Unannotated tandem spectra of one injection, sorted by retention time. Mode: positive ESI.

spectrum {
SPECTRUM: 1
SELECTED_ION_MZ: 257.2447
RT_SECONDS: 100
257.246 999
163.072 404
239.153 389
105.030 327
202.191 279
106.034 235
178.997 206
205.048 195
159.137 191
240.964 187
84.960 184
153.129 176
103.069 169
109.103 162
238.179 154
234.878 147
233.050 140
247.116 140
247.085 136
239.132 121
}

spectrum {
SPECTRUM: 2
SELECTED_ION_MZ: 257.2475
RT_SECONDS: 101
257.248 999
105.033 202
205.183 128
215.066 126
237.217 122
224.921 115
197.006 111
111.110 104
240.227 100
173.158 98
165.083 93
239.118 91
220.221 89
199.110 78
240.134 74
}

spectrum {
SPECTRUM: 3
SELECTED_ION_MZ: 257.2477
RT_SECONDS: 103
239.140 999
164.071 821
98.076 725
95.085 534
235.096 534
250.911 493
163.065 479
131.974 424
202.166 328
}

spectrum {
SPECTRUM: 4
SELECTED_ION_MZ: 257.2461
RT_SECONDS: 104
257.249 999
105.036 181
239.061 179
201.180 114
213.194 112
215.205 112
126.140 110
229.067 106
103.074 104
163.058 98
179.980 81
215.026 75
247.085 73
111.078 71
152.147 71
223.161 71
235.001 43
244.763 31
}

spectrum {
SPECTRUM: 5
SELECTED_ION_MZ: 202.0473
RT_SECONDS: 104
202.050 999
98.373 165
}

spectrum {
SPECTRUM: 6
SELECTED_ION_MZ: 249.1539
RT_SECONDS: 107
249.152 999
209.100 103
197.027 95
129.044 38
}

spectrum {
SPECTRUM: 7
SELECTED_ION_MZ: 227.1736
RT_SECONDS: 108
227.173 999
149.064 144
209.166 124
211.094 118
100.112 90
211.050 69
108.095 63
99.084 61
105.029 51
150.059 51
181.114 49
209.136 44
211.131 44
212.089 34
151.098 12
}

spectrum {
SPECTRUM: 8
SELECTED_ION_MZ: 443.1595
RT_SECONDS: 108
233.079 999
233.036 142
234.088 92
345.136 66
400.059 62
281.144 60
423.833 59
371.173 57
415.258 49
261.109 43
399.100 42
}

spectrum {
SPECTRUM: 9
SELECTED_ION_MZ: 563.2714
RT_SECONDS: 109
249.155 999
250.153 128
337.101 126
325.193 37
303.010 25
365.134 25
338.088 24
251.132 24
267.054 23
377.090 20
}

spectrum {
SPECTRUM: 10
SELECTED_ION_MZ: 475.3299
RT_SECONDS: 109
249.158 999
250.154 266
233.052 106
233.077 84
249.109 74
335.073 60
347.186 55
265.137 54
251.164 52
235.080 49
303.164 47
262.091 28
}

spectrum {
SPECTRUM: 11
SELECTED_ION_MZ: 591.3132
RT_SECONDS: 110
249.157 999
365.137 221
337.107 106
250.156 101
366.147 85
338.086 67
249.278 58
531.314 47
406.026 45
396.142 42
367.132 41
313.103 40
358.212 37
379.084 37
295.202 36
355.225 36
423.162 29
381.120 28
368.137 26
366.119 23
327.001 21
}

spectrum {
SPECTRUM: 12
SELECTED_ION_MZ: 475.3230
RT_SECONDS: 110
249.156 999
365.142 117
233.070 103
285.060 94
227.175 84
262.116 82
472.309 81
178.978 77
337.085 77
262.092 74
268.135 74
267.163 72
260.997 63
291.171 62
210.095 58
250.096 58
435.077 53
86.089 50
}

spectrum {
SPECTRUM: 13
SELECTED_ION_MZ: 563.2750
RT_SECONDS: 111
249.156 999
250.162 179
337.102 112
233.077 35
365.139 31
338.115 24
196.989 22
208.056 22
}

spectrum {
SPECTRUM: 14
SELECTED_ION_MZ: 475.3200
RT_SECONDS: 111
249.150 999
249.111 198
250.155 152
437.142 67
263.107 59
265.152 49
446.284 49
193.035 46
233.084 44
262.100 38
}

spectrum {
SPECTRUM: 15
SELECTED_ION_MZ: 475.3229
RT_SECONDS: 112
249.156 999
250.165 122
250.128 109
435.097 80
305.226 66
250.075 64
233.086 63
319.104 62
232.984 61
251.125 58
265.103 58
249.044 56
436.103 54
169.015 53
339.223 53
262.113 49
235.082 48
249.098 48
366.118 44
267.145 42
251.161 41
416.048 41
233.889 26
}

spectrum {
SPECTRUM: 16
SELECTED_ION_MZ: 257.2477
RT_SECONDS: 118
257.246 999
220.193 447
238.241 313
181.156 299
237.227 272
164.105 258
215.100 249
100.084 244
159.141 244
163.076 239
154.133 216
201.164 216
209.036 212
247.083 207
88.868 203
240.132 193
235.084 175
105.039 166
240.155 97
212.854 55
}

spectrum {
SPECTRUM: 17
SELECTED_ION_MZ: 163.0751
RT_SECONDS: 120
163.071 999
105.035 164
140.981 71
}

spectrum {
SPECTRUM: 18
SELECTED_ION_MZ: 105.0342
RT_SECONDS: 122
105.032 999
105.072 150
}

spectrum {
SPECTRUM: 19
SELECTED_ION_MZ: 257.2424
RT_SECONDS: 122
257.246 999
163.071 392
117.090 266
182.995 242
89.063 235
103.073 232
239.123 232
105.037 225
240.141 225
114.094 208
239.149 191
89.002 153
162.965 143
163.143 136
194.199 136
}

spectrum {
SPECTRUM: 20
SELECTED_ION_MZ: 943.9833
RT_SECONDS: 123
943.994 999
233.078 97
228.881 56
471.004 56
941.528 49
309.935 47
610.833 46
289.995 43
667.088 43
664.355 40
901.754 35
337.085 32
897.364 28
647.880 23
610.013 22
634.276 21
88.105 20
565.161 18
636.309 18
663.374 14
942.290 11
}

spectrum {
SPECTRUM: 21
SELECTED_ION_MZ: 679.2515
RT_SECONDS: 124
365.134 999
337.103 563
366.139 240
338.106 97
365.072 81
367.136 47
339.111 34
365.019 26
338.065 22
}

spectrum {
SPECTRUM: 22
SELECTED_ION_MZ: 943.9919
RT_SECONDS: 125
943.988 999
370.971 52
247.931 50
566.931 50
473.173 47
901.921 47
867.847 37
920.409 37
334.064 31
321.911 30
321.839 28
420.808 28
763.159 25
404.112 23
424.421 22
545.954 20
901.993 20
338.107 17
851.510 17
663.349 13
}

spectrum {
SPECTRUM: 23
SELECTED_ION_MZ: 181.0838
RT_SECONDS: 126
181.083 999
159.967 433
84.961 195
159.918 115
162.978 61
96.094 43
}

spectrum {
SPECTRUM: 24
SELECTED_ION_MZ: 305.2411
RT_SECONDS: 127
305.241 999
85.100 404
283.013 345
289.206 303
197.012 279
215.021 262
246.171 244
239.129 190
247.114 172
}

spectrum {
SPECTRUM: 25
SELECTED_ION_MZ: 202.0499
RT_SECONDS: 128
202.049 999
183.091 182
179.002 142
183.133 139
}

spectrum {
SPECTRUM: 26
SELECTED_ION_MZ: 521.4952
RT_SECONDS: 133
337.104 999
507.484 293
498.495 289
454.897 273
284.039 269
501.138 258
368.964 250
331.053 242
325.154 222
453.888 219
311.236 215
485.081 195
174.085 191
95.007 187
233.078 183
453.936 176
454.963 176
309.207 172
259.929 168
299.916 168
335.248 168
365.132 168
477.336 164
252.066 156
311.165 156
365.070 156
199.037 152
236.970 148
}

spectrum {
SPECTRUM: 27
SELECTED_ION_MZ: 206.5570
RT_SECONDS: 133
105.036 999
186.033 812
187.059 712
105.018 512
191.004 325
}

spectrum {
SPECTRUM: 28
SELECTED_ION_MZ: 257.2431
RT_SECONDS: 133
105.030 999
239.097 969
247.090 817
123.123 802
165.048 802
239.132 802
163.020 787
171.172 741
221.200 741
196.181 696
163.074 681
237.217 666
121.102 605
240.085 545
238.220 469
221.174 227
103.072 182
181.159 166
}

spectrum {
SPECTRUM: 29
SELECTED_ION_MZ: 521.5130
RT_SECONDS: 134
337.104 999
365.135 329
341.942 246
299.941 227
386.424 223
433.960 208
339.123 204
366.118 197
337.048 189
480.164 182
247.055 178
247.092 174
194.090 166
431.932 166
478.270 166
349.955 163
342.887 159
232.072 155
338.095 151
365.057 148
498.483 148
500.289 148
281.138 144
311.234 144
395.026 144
340.942 136
320.924 132
507.500 129
}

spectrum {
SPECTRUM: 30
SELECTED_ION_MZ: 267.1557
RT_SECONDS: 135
267.155 999
247.079 396
209.076 276
160.994 272
265.128 134
250.114 131
251.197 121
259.050 121
155.096 110
197.000 100
249.114 90
125.098 45
}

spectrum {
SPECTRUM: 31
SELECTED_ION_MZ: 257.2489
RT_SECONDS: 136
239.212 999
95.085 738
237.063 704
131.102 658
163.077 624
103.016 590
183.152 568
122.097 500
193.180 500
183.082 488
107.084 477
215.018 477
141.133 465
163.046 420
247.050 397
240.081 375
}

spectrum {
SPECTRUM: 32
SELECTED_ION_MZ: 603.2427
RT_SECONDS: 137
365.138 999
261.107 321
337.110 317
366.141 251
357.222 110
409.034 82
417.256 82
340.233 78
167.046 74
285.873 71
339.209 68
365.010 68
407.057 67
243.001 61
340.199 60
601.079 57
286.058 47
333.033 47
290.970 46
427.137 46
450.921 39
262.116 38
355.206 36
565.970 35
256.822 31
559.068 31
511.122 29
}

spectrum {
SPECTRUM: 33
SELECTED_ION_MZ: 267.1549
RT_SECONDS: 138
267.156 999
95.088 275
83.076 223
89.061 206
105.039 206
139.153 203
150.138 203
265.253 189
125.096 175
173.093 168
239.044 130
245.018 124
183.981 120
205.106 117
}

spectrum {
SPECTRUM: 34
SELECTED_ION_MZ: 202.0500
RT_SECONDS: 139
202.049 999
185.115 168
166.095 139
119.070 135
137.084 129
85.098 52
}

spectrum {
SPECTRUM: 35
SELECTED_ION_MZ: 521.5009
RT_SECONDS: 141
337.102 999
431.869 312
341.926 307
331.067 303
453.924 298
206.975 294
271.045 280
287.932 280
311.290 276
487.126 249
313.067 244
365.119 244
395.874 240
225.075 235
508.008 230
476.047 217
424.717 212
235.091 208
335.242 208
149.061 203
150.956 203
480.018 203
281.051 199
382.833 194
267.046 190
321.906 185
309.157 181
319.942 181
}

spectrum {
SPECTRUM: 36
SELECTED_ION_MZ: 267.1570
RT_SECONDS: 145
267.154 999
251.197 169
209.051 139
245.110 120
265.261 110
249.103 105
235.001 88
}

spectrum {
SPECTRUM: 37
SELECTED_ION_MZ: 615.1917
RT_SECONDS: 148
337.104 999
338.111 299
338.077 116
301.060 88
302.075 88
338.049 68
302.051 55
209.078 47
336.935 45
336.959 44
365.110 44
613.155 38
226.017 36
365.129 36
285.012 34
612.317 34
337.023 34
383.166 34
283.177 33
311.196 31
257.177 30
339.074 30
242.283 29
303.071 29
237.057 27
413.248 25
285.095 25
335.051 24
}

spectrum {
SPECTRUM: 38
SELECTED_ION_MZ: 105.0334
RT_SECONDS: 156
105.035 999
104.962 119
104.977 56
105.065 48
}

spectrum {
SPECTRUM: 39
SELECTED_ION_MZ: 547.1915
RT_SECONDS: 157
337.103 999
338.108 236
233.079 115
339.107 34
234.082 28
}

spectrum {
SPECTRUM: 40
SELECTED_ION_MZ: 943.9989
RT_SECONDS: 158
944.000 999
434.921 78
498.842 69
452.957 64
661.336 58
366.130 56
607.160 56
940.987 56
646.109 52
416.976 46
902.040 45
941.365 44
678.920 42
608.378 39
910.750 39
565.779 38
337.090 37
645.242 36
901.971 32
261.108 30
369.889 30
397.448 29
565.932 29
664.395 29
663.323 28
673.122 24
309.774 21
}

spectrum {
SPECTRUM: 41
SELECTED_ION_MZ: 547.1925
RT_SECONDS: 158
337.104 999
338.104 217
233.079 128
339.116 26
234.074 20
}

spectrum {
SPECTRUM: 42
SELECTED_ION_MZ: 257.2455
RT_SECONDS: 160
257.249 999
163.076 213
101.056 182
125.131 182
235.065 174
220.220 165
251.875 154
181.121 137
219.204 120
163.141 102
187.167 100
}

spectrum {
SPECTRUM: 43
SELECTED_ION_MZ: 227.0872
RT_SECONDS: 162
227.088 999
212.985 113
180.116 104
191.178 101
105.030 94
149.063 85
126.111 82
204.967 82
127.080 77
211.090 76
127.113 62
}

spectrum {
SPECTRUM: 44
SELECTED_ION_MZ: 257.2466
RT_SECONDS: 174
135.098 999
163.078 939
117.090 867
255.220 806
140.111 783
170.940 638
219.057 626
204.033 602
247.088 566
239.098 542
210.148 517
239.123 517
163.055 505
220.207 494
85.099 457
113.059 433
238.214 385
239.223 349
226.189 132
}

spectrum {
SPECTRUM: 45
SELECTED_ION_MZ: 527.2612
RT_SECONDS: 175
365.135 999
366.140 277
185.116 108
366.078 38
525.188 34
365.032 33
243.094 30
367.163 27
}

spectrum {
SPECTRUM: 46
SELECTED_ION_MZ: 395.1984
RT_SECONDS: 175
233.077 999
185.118 619
234.070 139
350.102 89
329.175 88
393.199 66
376.148 65
185.082 63
186.121 62
228.990 61
338.101 59
235.085 52
349.059 52
337.093 47
331.179 43
303.184 42
347.155 39
359.990 37
}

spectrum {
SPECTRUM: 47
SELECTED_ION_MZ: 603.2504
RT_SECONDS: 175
365.130 999
337.097 790
261.110 310
409.048 260
178.997 246
373.208 233
439.137 233
289.138 189
222.091 175
445.220 172
263.090 162
373.131 145
220.906 138
399.119 138
337.143 135
503.225 128
601.043 128
445.114 118
391.048 115
407.070 108
339.218 105
565.389 105
601.121 105
366.152 101
410.058 95
368.143 91
554.932 84
357.161 78
}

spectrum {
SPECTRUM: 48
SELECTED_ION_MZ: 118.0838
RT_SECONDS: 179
118.084 999
118.057 241
118.066 241
117.118 146
}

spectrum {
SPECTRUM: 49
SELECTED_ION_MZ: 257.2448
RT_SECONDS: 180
239.143 999
89.060 861
163.064 825
240.122 799
117.089 774
228.214 725
251.036 725
133.931 699
182.159 687
103.081 637
229.253 612
238.219 575
89.051 537
163.152 500
241.176 462
239.113 375
220.220 312
}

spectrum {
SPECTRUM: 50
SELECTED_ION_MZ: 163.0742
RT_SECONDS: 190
163.071 999
105.036 759
106.040 93
106.995 33
}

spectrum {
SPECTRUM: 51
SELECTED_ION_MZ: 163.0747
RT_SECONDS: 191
163.073 999
105.036 336
106.037 120
89.058 107
107.070 75
82.920 60
106.023 53
106.090 14
}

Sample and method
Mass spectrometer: maXis
Method: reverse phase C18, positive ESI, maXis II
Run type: blank
Data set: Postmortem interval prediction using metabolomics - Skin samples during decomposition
